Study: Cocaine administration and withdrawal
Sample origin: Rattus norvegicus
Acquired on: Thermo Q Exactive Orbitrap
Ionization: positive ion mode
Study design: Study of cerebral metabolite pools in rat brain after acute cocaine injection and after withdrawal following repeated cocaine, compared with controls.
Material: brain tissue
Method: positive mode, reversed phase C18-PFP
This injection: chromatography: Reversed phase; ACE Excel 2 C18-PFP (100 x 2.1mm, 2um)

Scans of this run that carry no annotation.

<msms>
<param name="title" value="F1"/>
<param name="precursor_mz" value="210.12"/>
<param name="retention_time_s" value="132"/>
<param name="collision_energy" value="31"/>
<mass>191.09 192.10 193.10</mass>
<intensity>28.3 100.0 48.4</intensity>
</msms>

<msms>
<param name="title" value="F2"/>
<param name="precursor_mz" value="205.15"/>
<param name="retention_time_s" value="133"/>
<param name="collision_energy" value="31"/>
<mass>188.12</mass>
<intensity>100.0</intensity>
</msms>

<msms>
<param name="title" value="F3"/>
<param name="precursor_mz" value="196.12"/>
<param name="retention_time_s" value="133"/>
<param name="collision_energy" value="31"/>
<mass>137.09 154.05 179.09</mass>
<intensity>42.3 100.0 6.0</intensity>
</msms>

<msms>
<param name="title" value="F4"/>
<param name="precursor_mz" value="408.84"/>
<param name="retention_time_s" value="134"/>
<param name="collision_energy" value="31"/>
<mass>146.14 188.08 205.11</mass>
<intensity>2.2 28.4 100.0</intensity>
</msms>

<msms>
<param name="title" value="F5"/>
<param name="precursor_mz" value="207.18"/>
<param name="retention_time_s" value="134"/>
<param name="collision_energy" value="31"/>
<mass>189.09 190.08</mass>
<intensity>100.0 14.1</intensity>
</msms>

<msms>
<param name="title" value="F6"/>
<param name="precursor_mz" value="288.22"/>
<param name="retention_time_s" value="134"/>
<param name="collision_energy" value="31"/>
<mass>85.15 86.20 109.21 126.94 128.01 144.32 145.19 146.08 186.25 186.93 229.10 230.17 243.07</mass>
<intensity>62.5 2.8 2.8 44.4 2.1 7.3 38.5 2.6 3.2 2.7 100.0 8.0 10.0</intensity>
</msms>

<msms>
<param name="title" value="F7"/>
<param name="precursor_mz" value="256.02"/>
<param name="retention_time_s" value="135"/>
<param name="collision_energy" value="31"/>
<mass>239.12</mass>
<intensity>100.0</intensity>
</msms>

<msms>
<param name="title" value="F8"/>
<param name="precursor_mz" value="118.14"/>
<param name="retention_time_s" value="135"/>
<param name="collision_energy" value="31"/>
<mass>72.11</mass>
<intensity>100.0</intensity>
</msms>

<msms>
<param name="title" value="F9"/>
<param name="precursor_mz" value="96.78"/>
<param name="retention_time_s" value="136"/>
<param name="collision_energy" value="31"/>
<mass>55.01 57.29 67.11 67.98 69.14 79.11 80.31 97.14</mass>
<intensity>40.0 2.3 3.3 18.7 100.0 99.4 6.5 12.3</intensity>
</msms>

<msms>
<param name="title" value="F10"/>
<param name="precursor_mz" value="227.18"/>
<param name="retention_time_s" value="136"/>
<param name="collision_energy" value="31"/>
<mass>100.16 209.16</mass>
<intensity>6.0 100.0</intensity>
</msms>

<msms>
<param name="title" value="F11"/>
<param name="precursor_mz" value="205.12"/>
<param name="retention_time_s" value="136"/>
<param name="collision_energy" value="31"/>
<mass>188.06</mass>
<intensity>100.0</intensity>
</msms>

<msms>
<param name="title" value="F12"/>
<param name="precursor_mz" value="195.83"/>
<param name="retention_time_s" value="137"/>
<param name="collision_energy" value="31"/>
<mass>89.11 133.18 137.14 154.14 163.92 177.06 178.06 179.06</mass>
<intensity>2.3 2.2 3.3 6.5 100.0 4.7 5.1 2.4</intensity>
</msms>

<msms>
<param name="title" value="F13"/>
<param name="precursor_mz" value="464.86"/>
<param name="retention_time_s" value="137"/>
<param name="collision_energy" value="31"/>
<mass>161.13 189.04 286.21 304.14 317.29 337.85 391.49 395.56 400.28 409.44 421.16 438.19 444.15 446.34 447.14 452.75 453.45 457.50</mass>
<intensity>4.8 10.1 3.6 2.3 3.3 2.3 4.0 9.6 4.1 5.9 2.1 4.9 100.0 5.0 6.3 24.7 7.3 3.1</intensity>
</msms>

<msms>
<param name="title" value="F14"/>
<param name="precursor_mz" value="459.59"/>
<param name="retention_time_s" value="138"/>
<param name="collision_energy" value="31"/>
<mass>156.16 157.19 275.36 304.18 341.29 349.19 358.41 368.08 377.27 393.65 395.45 412.22 413.22 414.30 421.63 427.13 439.35 443.11 444.03 446.12 450.59 459.47</mass>
<intensity>55.8 4.3 4.8 2.5 7.2 2.9 4.7 45.6 12.7 4.4 11.2 10.6 7.6 4.1 2.9 19.1 5.0 37.3 4.0 40.6 100.0 3.2</intensity>
</msms>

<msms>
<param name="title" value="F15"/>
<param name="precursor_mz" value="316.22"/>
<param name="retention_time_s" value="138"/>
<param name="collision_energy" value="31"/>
<mass>102.11 103.19 115.09 123.10 128.17 133.06 184.12</mass>
<intensity>100.0 2.9 3.2 24.1 4.2 2.3 6.7</intensity>
</msms>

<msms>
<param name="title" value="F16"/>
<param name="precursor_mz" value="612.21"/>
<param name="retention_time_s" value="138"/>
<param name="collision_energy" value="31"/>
<mass>377.25 412.33 438.52 451.18 462.21 490.20 508.20 526.53 550.36 551.39 554.55 556.54 557.44 560.49 565.49 569.15 569.93 574.73 594.23 595.03 600.22 601.03</mass>
<intensity>3.7 2.2 3.0 4.5 2.2 7.8 9.1 7.3 3.6 3.4 8.1 5.3 3.1 7.4 3.6 7.9 3.7 100.0 12.3 3.5 27.7 9.4</intensity>
</msms>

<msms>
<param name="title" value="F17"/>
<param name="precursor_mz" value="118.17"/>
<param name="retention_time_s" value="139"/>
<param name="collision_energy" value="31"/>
<mass>72.11</mass>
<intensity>100.0</intensity>
</msms>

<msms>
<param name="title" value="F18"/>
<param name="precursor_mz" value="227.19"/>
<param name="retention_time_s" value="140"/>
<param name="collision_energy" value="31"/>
<mass>100.14 209.18</mass>
<intensity>4.9 100.0</intensity>
</msms>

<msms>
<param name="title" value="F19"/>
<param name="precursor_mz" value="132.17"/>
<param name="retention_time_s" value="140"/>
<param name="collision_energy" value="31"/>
<mass>86.24</mass>
<intensity>100.0</intensity>
</msms>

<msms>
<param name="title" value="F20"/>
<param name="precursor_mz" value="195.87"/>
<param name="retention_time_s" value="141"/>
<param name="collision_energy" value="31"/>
<mass>137.16 153.10 154.17 163.96 177.04 178.02 179.14</mass>
<intensity>2.0 2.7 4.0 100.0 4.4 4.6 2.3</intensity>
</msms>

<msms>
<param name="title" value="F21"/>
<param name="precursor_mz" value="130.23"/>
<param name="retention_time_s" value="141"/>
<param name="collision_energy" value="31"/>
<mass>57.23 74.10 75.23 84.04 112.03 130.13</mass>
<intensity>15.8 100.0 4.5 2.5 2.3 51.8</intensity>
</msms>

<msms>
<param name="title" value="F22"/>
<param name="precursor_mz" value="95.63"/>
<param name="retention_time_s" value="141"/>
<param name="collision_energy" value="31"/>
<mass>58.19 63.18 67.03 68.24 80.12</mass>
<intensity>19.0 21.3 100.0 4.1 4.5</intensity>
</msms>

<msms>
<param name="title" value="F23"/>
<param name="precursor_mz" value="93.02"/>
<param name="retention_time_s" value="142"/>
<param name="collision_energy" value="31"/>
<mass>57.31 75.16 77.11 93.20</mass>
<intensity>18.8 100.0 27.4 23.5</intensity>
</msms>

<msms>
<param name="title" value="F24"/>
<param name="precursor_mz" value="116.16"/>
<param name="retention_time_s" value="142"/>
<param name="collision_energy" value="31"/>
<mass>70.06 83.03 84.16 97.05 98.06</mass>
<intensity>100.0 2.5 5.7 6.2 3.1</intensity>
</msms>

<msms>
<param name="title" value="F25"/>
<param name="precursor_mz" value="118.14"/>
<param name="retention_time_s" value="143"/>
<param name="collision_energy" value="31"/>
<mass>72.11</mass>
<intensity>100.0</intensity>
</msms>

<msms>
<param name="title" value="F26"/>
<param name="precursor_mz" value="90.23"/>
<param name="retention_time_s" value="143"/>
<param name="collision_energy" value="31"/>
<mass>58.14 60.29 61.31 62.08 72.12 73.08</mass>
<intensity>2.9 2.6 17.7 42.8 100.0 2.5</intensity>
</msms>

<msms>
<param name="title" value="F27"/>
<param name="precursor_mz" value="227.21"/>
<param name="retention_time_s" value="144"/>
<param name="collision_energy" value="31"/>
<mass>100.17 209.21 210.19</mass>
<intensity>5.8 100.0 2.3</intensity>
</msms>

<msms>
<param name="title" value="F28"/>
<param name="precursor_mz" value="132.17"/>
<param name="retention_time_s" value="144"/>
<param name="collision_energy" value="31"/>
<mass>86.13</mass>
<intensity>100.0</intensity>
</msms>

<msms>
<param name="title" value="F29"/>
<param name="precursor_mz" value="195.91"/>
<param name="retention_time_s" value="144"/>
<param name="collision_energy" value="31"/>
<mass>154.10 163.93 177.02 178.12 179.11</mass>
<intensity>3.5 100.0 3.6 4.4 2.6</intensity>
</msms>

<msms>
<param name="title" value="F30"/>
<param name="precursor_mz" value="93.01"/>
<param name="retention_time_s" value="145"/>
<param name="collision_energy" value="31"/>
<mass>57.20 61.25 63.36 75.07 77.26</mass>
<intensity>10.0 2.3 6.4 100.0 14.9</intensity>
</msms>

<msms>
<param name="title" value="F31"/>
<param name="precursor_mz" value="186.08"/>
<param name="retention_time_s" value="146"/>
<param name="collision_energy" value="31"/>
<mass>85.22 110.14 111.16 120.05 123.11 126.15 127.18 138.12 139.13 140.15 141.03 143.02 149.16 151.16 153.09 154.01 157.14 158.27 167.07 168.13 169.05 170.09</mass>
<intensity>6.0 69.6 6.0 6.8 7.5 10.4 6.5 6.4 19.7 11.7 6.2 11.8 8.9 5.3 7.3 11.3 27.4 7.2 100.0 35.9 49.9 37.9</intensity>
</msms>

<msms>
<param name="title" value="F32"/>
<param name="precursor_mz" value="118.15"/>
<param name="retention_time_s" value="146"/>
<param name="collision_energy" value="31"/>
<mass>72.23</mass>
<intensity>100.0</intensity>
</msms>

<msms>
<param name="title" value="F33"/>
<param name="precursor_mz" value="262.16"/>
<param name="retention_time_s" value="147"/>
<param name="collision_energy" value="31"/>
<mass>130.07 132.11 159.12 188.19 205.09 216.15 244.09 245.13</mass>
<intensity>5.1 5.2 5.3 5.5 34.7 33.4 100.0 6.3</intensity>
</msms>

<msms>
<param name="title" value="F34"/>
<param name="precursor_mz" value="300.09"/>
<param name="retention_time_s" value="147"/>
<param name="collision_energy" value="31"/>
<mass>283.17</mass>
<intensity>100.0</intensity>
</msms>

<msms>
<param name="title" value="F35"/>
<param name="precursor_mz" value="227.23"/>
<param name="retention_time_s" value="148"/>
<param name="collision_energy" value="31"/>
<mass>100.13 114.12 209.17 210.27</mass>
<intensity>4.4 4.3 100.0 2.6</intensity>
</msms>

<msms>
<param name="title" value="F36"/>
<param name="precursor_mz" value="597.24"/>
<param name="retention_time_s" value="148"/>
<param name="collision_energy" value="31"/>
<mass>341.17 403.72 452.44 453.38 460.64 461.98 478.98 487.94 488.95 493.17 501.95 502.93 521.28 525.94 526.64 527.36 539.45 543.67 552.47 575.29 583.25 584.11</mass>
<intensity>5.3 11.8 17.9 3.4 77.9 8.3 4.6 52.5 9.0 12.6 100.0 10.0 6.5 19.8 5.5 36.2 8.1 7.6 3.5 3.7 11.7 6.3</intensity>
</msms>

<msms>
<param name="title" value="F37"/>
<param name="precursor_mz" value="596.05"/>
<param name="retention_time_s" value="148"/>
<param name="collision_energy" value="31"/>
<mass>341.39 394.76 403.89 438.25 443.53 452.51 460.59 461.79 479.00 487.84 488.54 492.79 493.44 501.98 503.00 525.94 527.04 542.29 575.25 583.17 584.17</mass>
<intensity>4.3 2.8 8.2 3.5 2.2 18.4 100.0 2.3 3.0 38.2 18.6 6.4 5.3 88.3 6.2 24.9 5.4 4.1 3.5 6.3 2.1</intensity>
</msms>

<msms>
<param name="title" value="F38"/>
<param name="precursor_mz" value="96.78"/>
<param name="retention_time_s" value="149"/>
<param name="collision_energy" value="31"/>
<mass>55.15 66.99 68.96 79.14</mass>
<intensity>66.2 4.9 70.6 100.0</intensity>
</msms>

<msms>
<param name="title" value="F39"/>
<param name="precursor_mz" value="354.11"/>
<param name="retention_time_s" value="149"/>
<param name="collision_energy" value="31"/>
<mass>178.11 236.09 251.07 278.93 291.05 297.20 308.10 309.09 318.05 319.08 336.09 337.06 338.11</mass>
<intensity>11.3 2.8 3.4 4.6 4.3 6.3 100.0 10.2 5.1 4.2 6.6 46.7 4.9</intensity>
</msms>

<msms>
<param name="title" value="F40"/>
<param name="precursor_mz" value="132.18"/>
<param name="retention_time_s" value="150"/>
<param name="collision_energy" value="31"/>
<mass>86.13</mass>
<intensity>100.0</intensity>
</msms>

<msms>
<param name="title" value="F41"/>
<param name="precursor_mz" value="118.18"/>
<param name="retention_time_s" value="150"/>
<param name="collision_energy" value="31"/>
<mass>72.11</mass>
<intensity>100.0</intensity>
</msms>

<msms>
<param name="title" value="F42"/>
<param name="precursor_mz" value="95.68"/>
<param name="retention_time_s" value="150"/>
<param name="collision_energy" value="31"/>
<mass>62.83 67.20 68.09 77.19 95.28</mass>
<intensity>10.1 100.0 15.8 5.5 5.1</intensity>
</msms>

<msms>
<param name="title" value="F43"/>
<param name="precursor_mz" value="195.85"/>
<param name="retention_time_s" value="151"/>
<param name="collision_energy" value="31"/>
<mass>89.11 163.93 167.12 177.09 178.02 179.11</mass>
<intensity>2.1 100.0 2.3 5.8 5.9 2.9</intensity>
</msms>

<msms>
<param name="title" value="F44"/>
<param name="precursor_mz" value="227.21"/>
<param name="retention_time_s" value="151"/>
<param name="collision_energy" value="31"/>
<mass>100.14 117.22 209.20 210.27</mass>
<intensity>5.8 2.0 100.0 3.3</intensity>
</msms>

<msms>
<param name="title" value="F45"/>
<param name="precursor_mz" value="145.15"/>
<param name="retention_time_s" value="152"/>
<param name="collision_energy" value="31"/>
<mass>85.10 86.12 98.18 99.10 101.02 103.10 126.00 127.07</mass>
<intensity>100.0 6.1 3.9 5.1 2.6 5.9 3.4 56.7</intensity>
</msms>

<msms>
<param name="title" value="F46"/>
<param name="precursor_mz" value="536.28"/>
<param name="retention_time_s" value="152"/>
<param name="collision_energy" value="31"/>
<mass>156.12 281.20 377.18 437.27 438.05 449.25 450.53 478.55 484.58 490.34 491.18 493.27 503.05 508.28 509.32 518.30 518.93 521.01 524.31</mass>
<intensity>2.1 4.6 3.3 4.4 2.3 2.4 5.4 9.0 10.0 10.0 2.0 5.6 2.8 2.7 3.0 2.3 4.8 5.5 100.0</intensity>
</msms>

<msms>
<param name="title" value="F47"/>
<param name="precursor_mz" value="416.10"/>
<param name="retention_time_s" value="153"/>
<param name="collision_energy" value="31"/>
<mass>340.23 343.10 399.01</mass>
<intensity>2.0 4.4 100.0</intensity>
</msms>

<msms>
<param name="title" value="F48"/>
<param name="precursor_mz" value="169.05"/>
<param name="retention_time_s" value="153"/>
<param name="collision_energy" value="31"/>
<mass>151.09</mass>
<intensity>100.0</intensity>
</msms>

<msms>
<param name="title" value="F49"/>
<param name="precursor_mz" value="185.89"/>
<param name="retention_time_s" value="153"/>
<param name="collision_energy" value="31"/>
<mass>95.06 104.15 110.05 111.15 112.18 119.97 123.18 125.20 126.16 139.14 140.16 141.08 142.89 149.16 151.08 154.01 157.15 158.21 167.05 168.13 169.06 169.99</mass>
<intensity>6.7 5.9 76.9 7.5 7.8 9.1 6.9 7.3 18.2 20.8 10.1 6.0 19.0 9.6 6.5 6.0 26.5 12.5 100.0 47.2 89.0 51.5</intensity>
</msms>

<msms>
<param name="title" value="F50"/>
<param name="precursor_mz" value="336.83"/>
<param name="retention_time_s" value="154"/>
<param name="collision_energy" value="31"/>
<mass>136.12 137.18 188.13 274.22 278.26 290.16 291.27 292.33 294.65 295.31 302.21 304.12 305.26 306.44 308.26 309.14 310.22 318.14 319.18 320.22 321.48 327.20</mass>
<intensity>9.8 10.8 18.6 10.2 30.6 29.8 24.7 28.1 57.0 100.0 21.6 44.4 13.2 9.2 24.4 37.3 39.4 27.8 84.6 29.1 13.0 15.0</intensity>
</msms>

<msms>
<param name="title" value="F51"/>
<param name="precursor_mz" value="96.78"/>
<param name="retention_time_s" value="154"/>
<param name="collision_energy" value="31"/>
<mass>54.98 68.81 79.17</mass>
<intensity>19.5 98.1 100.0</intensity>
</msms>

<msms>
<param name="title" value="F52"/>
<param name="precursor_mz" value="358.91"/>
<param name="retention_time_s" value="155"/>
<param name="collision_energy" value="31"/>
<mass>190.08 191.10 301.09 328.14 329.12 330.16 340.14 341.16 342.25 359.15</mass>
<intensity>91.5 100.0 2.2 5.3 15.6 6.9 5.3 30.9 19.9 5.5</intensity>
</msms>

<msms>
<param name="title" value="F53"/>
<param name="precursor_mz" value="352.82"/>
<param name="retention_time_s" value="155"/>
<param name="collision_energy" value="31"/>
<mass>122.17 123.15 185.05 202.03 203.08 204.00 214.06 215.13 216.08 234.11 279.13 282.16 294.95 308.06 309.28 311.13 324.88 333.17 334.23 335.20 336.19 337.21</mass>
<intensity>21.6 35.0 33.1 93.7 24.7 38.9 98.4 54.0 59.5 18.6 33.1 61.0 18.5 52.2 31.6 85.5 31.0 33.3 100.0 89.2 18.9 19.6</intensity>
</msms>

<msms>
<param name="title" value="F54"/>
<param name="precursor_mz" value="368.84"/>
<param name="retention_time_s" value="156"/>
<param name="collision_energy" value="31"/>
<mass>110.17 185.14 324.59 341.27 351.10</mass>
<intensity>4.3 100.0 2.1 5.7 2.2</intensity>
</msms>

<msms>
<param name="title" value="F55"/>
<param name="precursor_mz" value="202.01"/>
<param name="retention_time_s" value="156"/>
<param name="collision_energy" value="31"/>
<mass>102.15 110.57 111.19 127.14 128.93 142.13 143.17 145.24 155.19 156.12 157.14 159.06 160.18 173.12 174.23 175.15 183.09 184.12 185.15</mass>
<intensity>4.9 2.3 2.9 3.1 5.9 7.1 5.9 2.1 5.1 6.0 3.2 100.0 18.0 2.9 3.3 3.0 13.9 21.2 12.1</intensity>
</msms>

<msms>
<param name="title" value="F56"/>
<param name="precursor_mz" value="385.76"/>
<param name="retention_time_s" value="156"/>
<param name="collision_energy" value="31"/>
<mass>239.87 254.84 255.88 257.01 298.04 324.90 339.20 340.10 341.09 342.10 343.98 350.17 353.60 355.31 358.11 359.55 366.84 368.13 369.00 371.15 376.10 377.26</mass>
<intensity>14.1 26.3 26.0 79.5 30.3 18.9 33.5 39.7 81.9 70.3 18.7 18.6 22.0 16.9 21.6 16.5 80.5 100.0 58.0 19.4 29.7 29.9</intensity>
</msms>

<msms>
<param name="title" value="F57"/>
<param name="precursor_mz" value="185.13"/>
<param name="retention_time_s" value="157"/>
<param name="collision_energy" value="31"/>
<mass>109.20 110.10 111.18 156.89 166.02 167.06</mass>
<intensity>7.7 100.0 3.0 2.2 2.0 31.7</intensity>
</msms>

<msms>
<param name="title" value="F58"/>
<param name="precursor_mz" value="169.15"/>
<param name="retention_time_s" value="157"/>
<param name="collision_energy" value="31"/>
<mass>150.12 151.11</mass>
<intensity>21.1 100.0</intensity>
</msms>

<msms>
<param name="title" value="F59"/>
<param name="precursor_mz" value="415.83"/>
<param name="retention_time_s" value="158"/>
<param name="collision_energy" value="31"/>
<mass>249.44 250.30 265.03 322.73 327.19 329.25 340.17 343.25 355.14 356.06 357.05 371.17 372.09 373.15 375.78 386.30 387.23 392.81 397.08 398.19 399.25 406.73</mass>
<intensity>10.6 10.7 19.7 9.2 25.8 11.1 9.8 12.6 12.7 66.1 29.9 18.2 12.6 11.6 9.6 9.7 19.6 10.6 33.6 100.0 75.9 12.7</intensity>
</msms>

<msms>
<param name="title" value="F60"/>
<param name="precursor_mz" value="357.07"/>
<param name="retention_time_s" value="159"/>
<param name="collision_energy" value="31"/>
<mass>340.11</mass>
<intensity>100.0</intensity>
</msms>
